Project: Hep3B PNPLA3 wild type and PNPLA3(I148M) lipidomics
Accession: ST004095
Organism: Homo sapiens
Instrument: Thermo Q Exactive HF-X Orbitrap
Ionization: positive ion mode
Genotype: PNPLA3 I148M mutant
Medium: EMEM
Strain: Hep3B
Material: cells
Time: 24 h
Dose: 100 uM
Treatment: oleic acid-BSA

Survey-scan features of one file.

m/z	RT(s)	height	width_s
892.6664	856	6.1e5	10
610.5397	857	4.5e6	6
1398.1496	857	3.9e6	5
626.5143	857	1.6e6	5
299.2577	857	1.4e6	6
781.6198	857	1.4e6	12
946.5713	857	1.2e6	6
844.5799	857	6.7e5	5
826.5720	858	5.4e6	8
605.5835	858	4.5e6	6
1576.2253	858	4.4e6	19
820.5845	858	3.5e6	6
789.5332	858	2.4e6	21
346.3330	858	1.9e6	5
667.5265	858	1.8e6	8
878.5863	858	1.6e6	8
570.5466	858	1.5e6	5
683.4994	858	1.5e6	5
668.5297	858	1.4e6	5
1610.2078	858	1.1e6	8
681.5802	858	7.9e5	5
800.5560	858	7.9e5	5
862.6294	858	7.9e5	11
363.2887	858	6.7e5	5
619.5300	858	6.5e5	6
662.5713	859	6.3e6	7
645.5447	859	1.5e6	8
1424.1633	859	1.1e6	5
1598.2059	859	9.0e5	6
658.5957	859	7.2e5	44
384.3255	859	6.1e5	39
1455.1316	860	1.1e6	5
789.0148	860	9.7e5	18
598.5403	860	9.6e5	5
766.6120	860	9.5e5	9
788.7007	861	5.6e6	25
756.6343	861	1.2e6	8
824.1072	861	7.2e5	4
788.6816	861	7.0e6	10
813.1172	861	7.4e5	6
203.9054	861	6.4e5	18
852.5884	862	2.4e6	23
834.6533	862	2.3e6	26
1550.2062	862	1.8e6	14
788.7249	862	1.8e6	8
579.5349	862	1.7e6	7
672.5251	862	9.3e5	84
468.3892	862	8.9e5	62
1579.2351	862	8.4e5	24
734.6031	862	6.5e5	11
794.5665	863	6.2e6	8
1602.2411	863	4.7e6	13
1586.2085	863	4.2e6	7
1544.1615	863	3.6e6	6
1629.2579	863	2.3e6	11
807.8718	863	2.1e6	10
1563.1999	863	1.4e6	14
778.9005	863	1.0e6	5
203.6540	863	9.6e5	17
766.3432	863	8.5e5	4
814.1936	863	8.2e5	11
302.7920	863	8.0e5	18
203.9099	863	6.0e5	16
214.3801	864	2.1e6	12
1605.2462	864	1.1e6	12
815.0504	864	8.8e5	10
818.5918	865	3.4e6	27
756.4805	865	6.6e5	6
200.3645	865	5.5e5	20
719.6501	865	5.1e5	8
1518.1458	866	7.2e6	7
782.1791	866	2.5e6	18
795.1309	866	2.4e6	16
821.4714	866	2.2e6	11
1628.2532	866	2.2e6	11
858.6684	866	1.5e6	28
1582.1744	866	1.2e6	15
783.1713	866	1.1e6	17
624.5557	866	1.1e6	6
759.6763	866	8.7e5	12
830.6475	866	6.9e5	6
1514.1123	867	1.6e6	6
740.6402	867	1.4e6	5
796.1463	867	1.2e6	12
1630.2601	867	1.2e6	10
822.4858	867	1.1e6	10
1556.1586	867	1.1e6	10
808.8672	867	1.1e6	11
203.6595	867	7.1e5	22
752.5719	868	1.7e6	8
1532.1545	868	5.6e5	9
808.6658	868	2.1e6	6
1508.1607	868	1.8e6	11
214.3770	868	1.5e6	12
787.0678	868	6.3e5	6
819.5939	869	1.7e6	26
1568.1637	869	1.1e6	11
1557.1620	869	1.0e6	6
788.1980	869	8.5e5	18
826.6289	869	7.3e5	19
784.5204	869	7.0e5	10
1337.8662	870	6.5e6	8
1354.8929	870	4.4e6	7
815.7050	870	1.8e6	4
778.5747	870	1.1e6	10
830.5211	870	8.0e5	6
716.5520	870	8.0e5	169
815.0644	870	5.9e5	5
1359.8479	871	2.8e6	7
813.1159	871	9.4e5	14
744.5880	871	6.9e5	7
703.5738	871	5.5e5	19
784.5836	872	7.3e6	24
1610.2092	872	7.3e5	9
833.6512	873	3.9e6	28
659.5967	873	1.0e6	9
214.3826	873	1.0e6	6
879.5885	873	6.3e5	9
795.5705	873	6.0e5	11
1624.2207	873	6.0e5	8
1150.7828	874	5.2e6	6
772.6188	874	9.9e5	12
824.1072	874	9.1e5	9
828.5743	874	8.7e5	12
789.7286	874	8.2e5	8
820.5921	874	8.0e5	12
789.0292	874	6.5e5	10
701.6539	874	5.5e5	7
892.6047	874	5.1e5	10
809.5870	875	1.0e6	29
854.5896	875	6.2e5	17
208.0393	875	6.0e5	16
898.5849	875	5.5e5	9
848.6163	876	4.2e6	8
859.6711	876	8.0e5	29
904.6009	876	7.4e5	13
946.5717	877	7.2e5	14
789.0120	877	6.9e5	8
822.4855	877	5.1e5	7
565.5664	878	6.1e6	20
878.5868	878	1.1e6	19
859.2512	879	8.0e5	12
789.5504	879	7.3e5	12
947.5768	879	5.0e5	13
782.6519	880	7.0e5	5
766.5735	880	5.5e5	7
662.5718	881	2.1e6	11
636.5556	881	5.1e5	6
609.6038	881	5.0e5	12
683.5006	882	6.1e5	9
655.5653	882	6.1e5	5
798.5986	883	7.1e6	10
807.6349	883	2.4e6	15
566.5697	883	2.3e6	21
667.5273	883	1.3e6	11
1333.8338	883	8.5e5	7
1481.1508	883	6.1e5	8
1311.8513	884	2.7e6	6
1328.8770	884	1.5e6	7
862.6287	884	7.1e5	23
688.5872	884	6.9e6	7
693.5428	884	3.8e6	6
712.5872	884	2.1e6	6
709.5172	884	2.0e6	6
671.5609	884	1.1e6	7
717.5421	884	1.1e6	7
339.2893	884	7.6e5	7
783.5713	885	9.9e5	34
758.2220	885	5.7e5	36
840.6468	888	7.1e6	26
988.7298	888	9.0e5	11
686.5730	890	3.5e6	6
691.5271	890	2.7e6	6
788.6614	890	8.9e5	10
707.4977	891	1.5e6	8
1028.9155	891	9.0e5	24
989.7332	891	6.3e5	9
745.6560	892	4.0e6	25
480.5139	893	6.3e5	9
723.6014	894	4.3e6	25
707.6052	894	1.8e6	27
1005.8560	894	1.4e6	27
1175.8132	894	6.9e5	7
1151.8138	895	5.5e6	7
1156.7691	895	4.4e6	7
1116.7761	895	1.4e6	8
1027.9124	895	1.2e6	25
780.5902	895	7.0e5	7
760.6186	895	6.4e5	20
747.6625	895	5.4e5	23
654.5796	895	5.2e5	7
630.6180	896	2.1e6	7
671.5609	896	1.6e6	6
831.6945	896	1.2e6	15
734.6057	896	8.1e5	20
693.5426	897	7.2e6	6
709.5168	897	2.5e6	6
725.6870	898	8.8e5	26
659.5127	898	7.0e5	31
761.6504	899	2.3e6	16
